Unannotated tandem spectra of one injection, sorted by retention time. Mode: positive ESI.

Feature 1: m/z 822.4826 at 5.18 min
mz 822.4885 intensity 100 | mz 219.1740 intensity 69 | mz 386.1656 intensity 38 | mz 203.1423 intensity 5 | mz 152.0061 intensity 5 | mz 184.0726 intensity 5
mz 69.9897 intensity 3

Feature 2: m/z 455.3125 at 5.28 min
mz 455.3123 intensity 100 | mz 207.9813 intensity 13 | mz 208.0038 intensity 12 | mz 405.7210 intensity 6 | mz 400.1435 intensity 5 | mz 312.3895 intensity 5
mz 160.8020 intensity 5 | mz 76.0169 intensity 5

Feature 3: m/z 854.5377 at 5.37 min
mz 184.0728 intensity 100 | mz 86.0968 intensity 14 | mz 124.9997 intensity 9 | mz 60.0810 intensity 2

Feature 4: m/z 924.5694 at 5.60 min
mz 924.5696 intensity 100 | mz 219.1738 intensity 76 | mz 488.2349 intensity 26 | mz 706.3928 intensity 8 | mz 242.0773 intensity 8 | mz 384.1543 intensity 6
mz 328.0875 intensity 6 | mz 247.0449 intensity 5 | mz 167.0078 intensity 5 | mz 90.0374 intensity 5

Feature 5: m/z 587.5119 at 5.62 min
mz 250.1772 intensity 100 | mz 206.8289 intensity 24 | mz 215.1545 intensity 3 | mz 208.8344 intensity 3 | mz 288.3448 intensity 3

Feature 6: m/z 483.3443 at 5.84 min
mz 483.3456 intensity 100 | mz 89.0601 intensity 9 | mz 70.0614 intensity 6 | mz 69.0191 intensity 5

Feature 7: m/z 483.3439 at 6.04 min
mz 483.3435 intensity 100 | mz 206.7812 intensity 30 | mz 206.8047 intensity 14 | mz 89.0600 intensity 7 | mz 335.8835 intensity 6 | mz 320.6594 intensity 5

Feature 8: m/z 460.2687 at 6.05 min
mz 119.0856 intensity 100 | mz 135.0802 intensity 16 | mz 415.2097 intensity 15 | mz 208.8729 intensity 11 | mz 89.0600 intensity 4 | mz 414.7914 intensity 4
mz 69.0342 intensity 3 | mz 204.9912 intensity 3 | mz 208.8528 intensity 3 | mz 410.3174 intensity 3

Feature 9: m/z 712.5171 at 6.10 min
mz 119.0856 intensity 100 | mz 59.0611 intensity 33 | mz 60.0814 intensity 21 | mz 653.4363 intensity 6

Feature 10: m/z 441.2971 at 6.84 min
mz 441.2975 intensity 100 | mz 207.0536 intensity 22 | mz 207.0761 intensity 14 | mz 199.1047 intensity 7 | mz 254.7459 intensity 6 | mz 359.6984 intensity 6
mz 353.0952 intensity 6 | mz 311.2778 intensity 6 | mz 55.9360 intensity 5

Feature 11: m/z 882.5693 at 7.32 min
mz 184.0730 intensity 100 | mz 86.0969 intensity 13 | mz 125.0000 intensity 10 | mz 222.0880 intensity 3 | mz 818.3093 intensity 2 | mz 88.9698 intensity 2
mz 548.6356 intensity 2 | mz 548.8829 intensity 2 | mz 614.5561 intensity 2

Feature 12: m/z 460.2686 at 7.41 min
mz 119.0856 intensity 100 | mz 135.0809 intensity 18 | mz 415.2098 intensity 13 | mz 184.1602 intensity 6

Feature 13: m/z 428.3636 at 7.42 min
mz 428.3648 intensity 100 | mz 165.0909 intensity 99 | mz 164.0824 intensity 38 | mz 208.7897 intensity 18 | mz 205.1226 intensity 5 | mz 136.0883 intensity 5
mz 214.9708 intensity 4 | mz 75.9237 intensity 4

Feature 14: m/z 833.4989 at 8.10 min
mz 184.0729 intensity 100 | mz 697.5217 intensity 68 | mz 514.4581 intensity 48 | mz 86.0970 intensity 41 | mz 185.0766 intensity 32 | mz 638.4490 intensity 17
mz 208.2401 intensity 16 | mz 146.9822 intensity 16 | mz 186.0773 intensity 14 | mz 124.9999 intensity 6

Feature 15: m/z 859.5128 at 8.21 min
mz 723.5410 intensity 100 | mz 540.4747 intensity 95 | mz 86.0968 intensity 44 | mz 146.9814 intensity 36 | mz 184.0728 intensity 26 | mz 664.4592 intensity 13
mz 185.0754 intensity 6 | mz 126.9459 intensity 6 | mz 74.9419 intensity 5 | mz 92.1013 intensity 5

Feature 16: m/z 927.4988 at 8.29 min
mz 723.5396 intensity 100 | mz 540.4736 intensity 72 | mz 664.4709 intensity 35 | mz 86.0967 intensity 21 | mz 146.9813 intensity 11 | mz 824.0213 intensity 5
mz 116.0193 intensity 5 | mz 84.0931 intensity 5 | mz 115.0815 intensity 5

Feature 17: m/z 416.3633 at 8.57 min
mz 416.3640 intensity 100 | mz 151.0752 intensity 84 | mz 119.0856 intensity 30 | mz 150.0671 intensity 21 | mz 207.1067 intensity 16 | mz 191.1060 intensity 15
mz 120.0886 intensity 15 | mz 152.0827 intensity 5 | mz 164.0825 intensity 3 | mz 319.6581 intensity 3

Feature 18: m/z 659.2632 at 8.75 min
mz 659.2651 intensity 100 | mz 518.4904 intensity 20 | mz 500.4758 intensity 16 | mz 57.0704 intensity 6 | mz 262.2518 intensity 6 | mz 256.9448 intensity 6
mz 220.7917 intensity 5 | mz 307.2349 intensity 5 | mz 202.0704 intensity 4 | mz 345.4081 intensity 4

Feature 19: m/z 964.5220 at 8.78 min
mz 828.5492 intensity 100 | mz 645.4824 intensity 44 | mz 146.9813 intensity 41 | mz 86.0968 intensity 27 | mz 769.4687 intensity 12 | mz 207.7852 intensity 11
mz 67.0549 intensity 4 | mz 109.1017 intensity 4 | mz 959.1005 intensity 3 | mz 362.2815 intensity 3

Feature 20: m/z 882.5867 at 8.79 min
mz 184.0728 intensity 100 | mz 882.5905 intensity 40 | mz 86.0969 intensity 19 | mz 125.0000 intensity 5 | mz 778.4008 intensity 3 | mz 559.9724 intensity 3
mz 688.6616 intensity 2 | mz 414.8948 intensity 2 | mz 864.0209 intensity 2 | mz 133.0086 intensity 2

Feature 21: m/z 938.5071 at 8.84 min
mz 802.5338 intensity 100 | mz 619.4695 intensity 55 | mz 146.9814 intensity 42 | mz 86.0970 intensity 34 | mz 743.4590 intensity 11 | mz 597.4813 intensity 4
mz 67.0549 intensity 3 | mz 95.0858 intensity 3 | mz 117.0695 intensity 3 | mz 71.0861 intensity 3

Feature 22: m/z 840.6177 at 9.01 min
mz 184.0730 intensity 100 | mz 86.0968 intensity 19 | mz 782.5644 intensity 19 | mz 208.0427 intensity 8 | mz 208.0658 intensity 8 | mz 124.9998 intensity 6
mz 738.0320 intensity 3 | mz 136.9597 intensity 3 | mz 416.9496 intensity 3 | mz 389.1271 intensity 3

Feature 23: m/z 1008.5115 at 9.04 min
mz 804.5486 intensity 100 | mz 146.9817 intensity 46 | mz 86.0971 intensity 28 | mz 621.4855 intensity 22 | mz 745.4741 intensity 8 | mz 599.5027 intensity 7
mz 872.5413 intensity 7 | mz 81.0708 intensity 6 | mz 95.0864 intensity 4 | mz 405.7446 intensity 4

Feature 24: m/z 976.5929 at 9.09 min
mz 184.0730 intensity 100 | mz 782.5680 intensity 33 | mz 86.0969 intensity 19 | mz 780.4850 intensity 3 | mz 125.0002 intensity 3 | mz 86.0914 intensity 2
mz 561.2827 intensity 2 | mz 264.7308 intensity 2 | mz 81.0483 intensity 2

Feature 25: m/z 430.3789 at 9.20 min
mz 430.3794 intensity 100 | mz 165.0907 intensity 88 | mz 164.0829 intensity 33 | mz 205.1220 intensity 9 | mz 136.0881 intensity 6 | mz 137.0959 intensity 4
mz 121.0648 intensity 3 | mz 166.0949 intensity 3 | mz 177.0906 intensity 2

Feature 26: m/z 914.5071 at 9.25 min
mz 778.5336 intensity 100 | mz 146.9814 intensity 64 | mz 595.4683 intensity 35 | mz 86.0969 intensity 28 | mz 573.4844 intensity 15 | mz 719.4558 intensity 6
mz 778.3703 intensity 3 | mz 462.1623 intensity 3 | mz 109.1019 intensity 3 | mz 95.0852 intensity 3

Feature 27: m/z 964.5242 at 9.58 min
mz 828.5494 intensity 100 | mz 645.4824 intensity 48 | mz 146.9815 intensity 44 | mz 86.0967 intensity 30 | mz 769.4731 intensity 13 | mz 623.5013 intensity 5
mz 218.8720 intensity 3 | mz 91.0552 intensity 3 | mz 416.4149 intensity 2 | mz 357.8295 intensity 2

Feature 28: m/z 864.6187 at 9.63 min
mz 184.0730 intensity 100 | mz 86.0967 intensity 17 | mz 806.5687 intensity 14 | mz 125.0000 intensity 4 | mz 719.9916 intensity 3 | mz 82.0572 intensity 3
mz 476.7767 intensity 3 | mz 232.0398 intensity 2

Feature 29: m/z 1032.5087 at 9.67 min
mz 828.5493 intensity 100 | mz 645.4847 intensity 47 | mz 146.9812 intensity 29 | mz 86.0969 intensity 23 | mz 769.4710 intensity 11 | mz 896.5292 intensity 11
mz 828.3861 intensity 3 | mz 956.2997 intensity 3 | mz 119.9073 intensity 3 | mz 623.5001 intensity 3

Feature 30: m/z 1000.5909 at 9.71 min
mz 184.0729 intensity 100 | mz 806.5703 intensity 31 | mz 86.0968 intensity 18 | mz 124.9994 intensity 9

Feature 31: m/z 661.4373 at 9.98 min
mz 661.4350 intensity 100 | mz 493.2494 intensity 79 | mz 437.1875 intensity 67 | mz 549.3079 intensity 58 | mz 381.1227 intensity 51 | mz 605.3734 intensity 33
mz 57.0706 intensity 26 | mz 325.0616 intensity 10 | mz 194.9985 intensity 5 | mz 410.0359 intensity 5

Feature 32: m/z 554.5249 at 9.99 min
mz 264.2683 intensity 100 | mz 492.4769 intensity 44 | mz 252.2660 intensity 9 | mz 282.2796 intensity 8 | mz 278.9465 intensity 6 | mz 175.8188 intensity 6
mz 301.2317 intensity 6

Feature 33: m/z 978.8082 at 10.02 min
mz 532.4695 intensity 100 | mz 469.3292 intensity 22 | mz 209.1998 intensity 11 | mz 228.0658 intensity 2 | mz 95.9619 intensity 2 | mz 119.1229 intensity 2

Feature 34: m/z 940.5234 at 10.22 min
mz 804.5481 intensity 100 | mz 146.9817 intensity 55 | mz 621.4845 intensity 52 | mz 86.0969 intensity 31 | mz 745.4724 intensity 12 | mz 91.0548 intensity 4
mz 313.2719 intensity 3 | mz 95.0857 intensity 3 | mz 81.0707 intensity 3 | mz 599.4946 intensity 3

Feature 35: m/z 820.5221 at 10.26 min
mz 184.0729 intensity 100 | mz 86.0968 intensity 23 | mz 124.9996 intensity 10 | mz 162.9552 intensity 5 | mz 761.4485 intensity 4 | mz 60.0813 intensity 3
mz 185.0767 intensity 3 | mz 71.0735 intensity 3

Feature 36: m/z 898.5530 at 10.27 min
mz 830.5656 intensity 100 | mz 146.9812 intensity 80 | mz 647.4991 intensity 62 | mz 86.0968 intensity 45 | mz 184.0728 intensity 9 | mz 771.4914 intensity 8
mz 320.9944 intensity 4 | mz 355.2289 intensity 4 | mz 497.5160 intensity 4 | mz 75.8945 intensity 4

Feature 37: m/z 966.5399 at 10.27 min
mz 830.5670 intensity 100 | mz 146.9815 intensity 92 | mz 647.4994 intensity 52 | mz 86.0967 intensity 43 | mz 804.5534 intensity 12 | mz 621.4861 intensity 11
mz 966.5264 intensity 7 | mz 152.8707 intensity 7 | mz 805.3203 intensity 6 | mz 286.9160 intensity 6

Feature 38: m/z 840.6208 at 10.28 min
mz 184.0729 intensity 100 | mz 86.0968 intensity 25 | mz 782.5611 intensity 14 | mz 146.9811 intensity 5 | mz 124.9995 intensity 4 | mz 342.7970 intensity 4
mz 563.5226 intensity 3 | mz 95.8542 intensity 3 | mz 218.0064 intensity 3 | mz 720.5461 intensity 3

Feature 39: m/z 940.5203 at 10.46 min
mz 804.5497 intensity 100 | mz 621.4845 intensity 56 | mz 146.9813 intensity 43 | mz 86.0965 intensity 31 | mz 804.3947 intensity 6 | mz 745.4760 intensity 5
mz 313.2730 intensity 5 | mz 599.5036 intensity 4 | mz 546.0286 intensity 4 | mz 643.8616 intensity 4

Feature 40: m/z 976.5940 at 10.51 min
mz 184.0729 intensity 100 | mz 782.5680 intensity 32 | mz 86.0967 intensity 17 | mz 124.9997 intensity 7 | mz 710.3269 intensity 4 | mz 906.0093 intensity 3
mz 97.8765 intensity 3 | mz 249.8666 intensity 3 | mz 456.5210 intensity 3 | mz 104.1064 intensity 3

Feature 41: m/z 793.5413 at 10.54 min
mz 184.0730 intensity 100 | mz 725.5557 intensity 95 | mz 542.4894 intensity 93 | mz 86.0969 intensity 68 | mz 146.9814 intensity 36 | mz 185.0766 intensity 25
mz 666.4805 intensity 23 | mz 186.0778 intensity 16 | mz 124.9998 intensity 8 | mz 71.0736 intensity 6

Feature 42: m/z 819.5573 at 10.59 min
mz 184.0730 intensity 100 | mz 751.5718 intensity 54 | mz 568.5047 intensity 46 | mz 86.0968 intensity 44 | mz 146.9815 intensity 20 | mz 185.0769 intensity 20
mz 124.9996 intensity 12 | mz 692.4952 intensity 10 | mz 186.0776 intensity 8 | mz 71.0733 intensity 4

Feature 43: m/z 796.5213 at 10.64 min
mz 184.0730 intensity 100 | mz 86.0968 intensity 57 | mz 796.5169 intensity 52 | mz 162.9553 intensity 33 | mz 737.4553 intensity 22 | mz 71.0736 intensity 10
mz 185.0771 intensity 5 | mz 125.0001 intensity 5 | mz 198.0882 intensity 4 | mz 330.7903 intensity 4

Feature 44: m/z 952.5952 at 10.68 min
mz 184.0730 intensity 100 | mz 758.5688 intensity 30 | mz 86.0970 intensity 16 | mz 124.9998 intensity 7

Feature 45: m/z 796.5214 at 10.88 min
mz 184.0730 intensity 100 | mz 86.0968 intensity 26 | mz 796.5282 intensity 16 | mz 162.9555 intensity 10 | mz 125.0000 intensity 8 | mz 737.4518 intensity 6
mz 60.0814 intensity 4 | mz 71.0735 intensity 3

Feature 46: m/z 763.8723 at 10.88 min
mz 184.0728 intensity 100 | mz 186.0776 intensity 80 | mz 185.0763 intensity 59 | mz 86.0968 intensity 31 | mz 187.0808 intensity 26 | mz 87.1002 intensity 15
mz 125.0000 intensity 12 | mz 188.0817 intensity 9 | mz 127.0041 intensity 6 | mz 60.0814 intensity 3

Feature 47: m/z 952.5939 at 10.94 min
mz 184.0729 intensity 100 | mz 758.5662 intensity 30 | mz 86.0967 intensity 14 | mz 206.9931 intensity 10 | mz 124.9996 intensity 3

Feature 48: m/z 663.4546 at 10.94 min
mz 495.2649 intensity 100 | mz 439.2024 intensity 58 | mz 607.3931 intensity 48 | mz 327.0774 intensity 45 | mz 383.1395 intensity 44 | mz 663.4551 intensity 35
mz 551.3290 intensity 30 | mz 57.0706 intensity 16 | mz 178.2062 intensity 3 | mz 199.9918 intensity 3

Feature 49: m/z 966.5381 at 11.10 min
mz 830.5676 intensity 100 | mz 647.4991 intensity 55 | mz 146.9813 intensity 52 | mz 86.0967 intensity 34 | mz 771.4949 intensity 6 | mz 95.0859 intensity 4
mz 575.6766 intensity 4 | mz 691.5887 intensity 4 | mz 338.9664 intensity 4 | mz 479.6611 intensity 3

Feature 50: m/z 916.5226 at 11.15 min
mz 780.5480 intensity 100 | mz 146.9815 intensity 64 | mz 597.4832 intensity 38 | mz 86.0968 intensity 29 | mz 721.4708 intensity 7 | mz 575.5010 intensity 6
mz 95.0859 intensity 5 | mz 465.2398 intensity 4 | mz 648.5023 intensity 3 | mz 282.6935 intensity 3

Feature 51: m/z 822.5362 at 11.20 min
mz 184.0729 intensity 100 | mz 86.0968 intensity 41 | mz 822.5394 intensity 18 | mz 162.9554 intensity 10 | mz 124.9998 intensity 7 | mz 763.4619 intensity 7
mz 60.0813 intensity 3 | mz 71.0734 intensity 3 | mz 669.8370 intensity 2 | mz 462.3010 intensity 2

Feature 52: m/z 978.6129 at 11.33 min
mz 184.0730 intensity 100 | mz 784.5797 intensity 41 | mz 86.0966 intensity 12 | mz 124.9997 intensity 4 | mz 848.1172 intensity 3 | mz 524.6066 intensity 2

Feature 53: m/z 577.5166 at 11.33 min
mz 577.5152 intensity 100 | mz 95.0858 intensity 23 | mz 67.0547 intensity 22 | mz 81.0702 intensity 19 | mz 57.0704 intensity 17 | mz 71.0860 intensity 16
mz 69.0702 intensity 15 | mz 109.1010 intensity 8 | mz 85.1012 intensity 8 | mz 83.0858 intensity 7

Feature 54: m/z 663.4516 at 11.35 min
mz 495.2646 intensity 100 | mz 439.2021 intensity 54 | mz 327.0772 intensity 45 | mz 383.1396 intensity 43 | mz 607.3896 intensity 43 | mz 663.4519 intensity 38
mz 551.3275 intensity 29 | mz 57.0705 intensity 12 | mz 251.0457 intensity 4 | mz 147.1163 intensity 2

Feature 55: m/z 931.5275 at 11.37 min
mz 286.9899 intensity 100 | mz 931.5321 intensity 45 | mz 727.5731 intensity 18 | mz 146.9822 intensity 10 | mz 544.5027 intensity 7 | mz 454.8658 intensity 6
mz 527.1386 intensity 6 | mz 718.1266 intensity 5 | mz 73.9692 intensity 5 | mz 71.9610 intensity 5

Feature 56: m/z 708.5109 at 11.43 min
mz 495.2647 intensity 100 | mz 663.4520 intensity 83 | mz 439.2023 intensity 69 | mz 383.1396 intensity 60 | mz 551.3277 intensity 37 | mz 327.0772 intensity 36
mz 607.3894 intensity 28 | mz 708.5065 intensity 15 | mz 57.0705 intensity 13 | mz 251.0450 intensity 3

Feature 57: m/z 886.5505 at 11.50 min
mz 184.0727 intensity 100 | mz 818.5632 intensity 44 | mz 86.0968 intensity 42 | mz 146.9812 intensity 36 | mz 635.4969 intensity 32 | mz 283.0181 intensity 32
mz 886.5469 intensity 8 | mz 759.4952 intensity 7 | mz 695.4069 intensity 6 | mz 875.6990 intensity 6

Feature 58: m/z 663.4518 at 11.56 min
mz 495.2650 intensity 100 | mz 439.2023 intensity 58 | mz 327.0771 intensity 49 | mz 607.3899 intensity 47 | mz 383.1400 intensity 45 | mz 663.4518 intensity 40
mz 551.3275 intensity 31 | mz 57.0706 intensity 15 | mz 251.0465 intensity 3 | mz 147.1162 intensity 3

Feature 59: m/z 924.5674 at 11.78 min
mz 856.5809 intensity 100 | mz 673.5144 intensity 51 | mz 146.9814 intensity 51 | mz 86.0968 intensity 34 | mz 797.5093 intensity 9 | mz 651.5337 intensity 8
mz 71.0734 intensity 5 | mz 95.0859 intensity 5 | mz 81.0704 intensity 4 | mz 91.0545 intensity 3

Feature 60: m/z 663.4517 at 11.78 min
mz 495.2646 intensity 100 | mz 439.2021 intensity 61 | mz 383.1403 intensity 48 | mz 327.0773 intensity 45 | mz 607.3892 intensity 42 | mz 663.4547 intensity 41
mz 551.3260 intensity 28 | mz 57.0704 intensity 17 | mz 251.0453 intensity 2 | mz 393.6703 intensity 2

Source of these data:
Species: Homo sapiens
Instrument: Q-Exactive HF
Time: before training
Treatment: before mindfulness training (control)
Dataset: Metabolomic and lipidomic analysis of mindfulness treatment
